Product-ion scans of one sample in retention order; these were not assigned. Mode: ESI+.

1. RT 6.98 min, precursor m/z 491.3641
strong (>30%): 288.922 220.938 247.136 397.347 183.065 488.364 489.310 180.933 241.107 447.781 466.790 327.227 133.083 140.072 197.086 428.187 489.253 326.893 365.149 226.948 285.139 297.166 307.882 379.177 372.053 489.341 199.994 247.991 367.846 372.959 203.062 299.885 460.978 489.156
medium (5-30%): 406.168

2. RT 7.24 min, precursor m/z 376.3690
strong (>30%): 374.249 359.316 105.069 144.081 209.127 159.971 208.891 374.210 231.950 265.219 330.078 337.090 341.783 344.662 237.769 335.302 147.116 175.963 226.802 195.119 280.167 336.768 298.877 227.012 180.094 223.065 337.013

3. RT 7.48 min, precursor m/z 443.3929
strong (>30%): 226.949 207.840 324.233 223.062 395.936 166.914 323.191 310.889 342.162 441.215 305.919 440.367 387.163 441.305

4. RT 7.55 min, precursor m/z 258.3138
strong (>30%): 256.265 174.995 219.106 107.964 95.089 219.203 256.164 135.058 239.989 60.932 138.098 149.061 189.160

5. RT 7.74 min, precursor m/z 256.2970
strong (>30%): 135.047 173.076 239.152 185.136 176.940 135.084 151.111 165.899 179.102 101.952 185.979 214.920

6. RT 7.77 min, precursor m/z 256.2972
strong (>30%): 159.968 205.146 166.795 207.169 189.164 187.197 241.277 97.103 152.846 158.111 231.005 137.132 219.210 149.126 170.977 191.177 231.047 239.155 179.107 106.923 214.213 246.779

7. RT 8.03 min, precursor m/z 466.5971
strong (>30%): 353.268 383.116 463.284 381.171 394.875 224.062 226.948 95.885 304.896 355.272 263.943 444.217 454.735 219.138 298.082 319.221 269.054

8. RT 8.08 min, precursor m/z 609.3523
strong (>30%): 581.274 549.252 559.233 503.250 550.254 551.285 532.240 436.362 531.243 331.221 492.217 580.808 211.088 528.211 277.902 150.002 264.150 479.241 244.966 416.250 405.175 405.969 325.154 485.255 577.255 336.917 476.230 477.235 552.276 589.628 288.934 486.246 499.212 519.214 606.329 459.214

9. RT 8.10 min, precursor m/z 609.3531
strong (>30%): 550.255 477.217 504.249 489.229 551.248 591.256 562.258 503.247 531.231 226.148 433.232 522.303 384.214 515.245 474.907 564.842 423.241 253.169 501.217 560.231 200.948 289.171 485.235 378.854 444.220 513.233 521.220 388.870 486.196 391.275 422.250 476.219 522.267 163.102 273.168 532.232

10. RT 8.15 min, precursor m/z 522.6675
strong (>30%): 270.312 226.962 325.240 520.301 479.176 271.324 278.218 508.314 480.859 220.930 481.327 164.128 385.172

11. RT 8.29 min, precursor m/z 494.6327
strong (>30%): 226.950 288.921 492.542 234.886 135.054 327.760 336.140 367.929 470.969 123.123 158.960 340.859 491.283 349.061 270.311 356.909 383.139 382.305 387.929 490.177 259.942 424.894 242.297 469.023 362.931 220.942 492.317

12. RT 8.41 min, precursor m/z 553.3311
strong (>30%): 551.348 219.106 288.929 389.369 226.951 215.051 237.118 133.061 334.835 222.943 551.505 551.815 415.065 550.642 418.874 459.206 460.849 493.712 348.901 220.067 220.942 283.970 303.885 356.916 282.904 417.965 90.972 536.881
medium (5-30%): 551.629 551.598

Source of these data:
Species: Cyanobacteria
MS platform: maXis
Preparation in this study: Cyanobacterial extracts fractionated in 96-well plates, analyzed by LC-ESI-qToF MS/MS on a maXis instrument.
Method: LC-ESI-qToF MS/MS, maXis
Data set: Cyanobacteria
Repository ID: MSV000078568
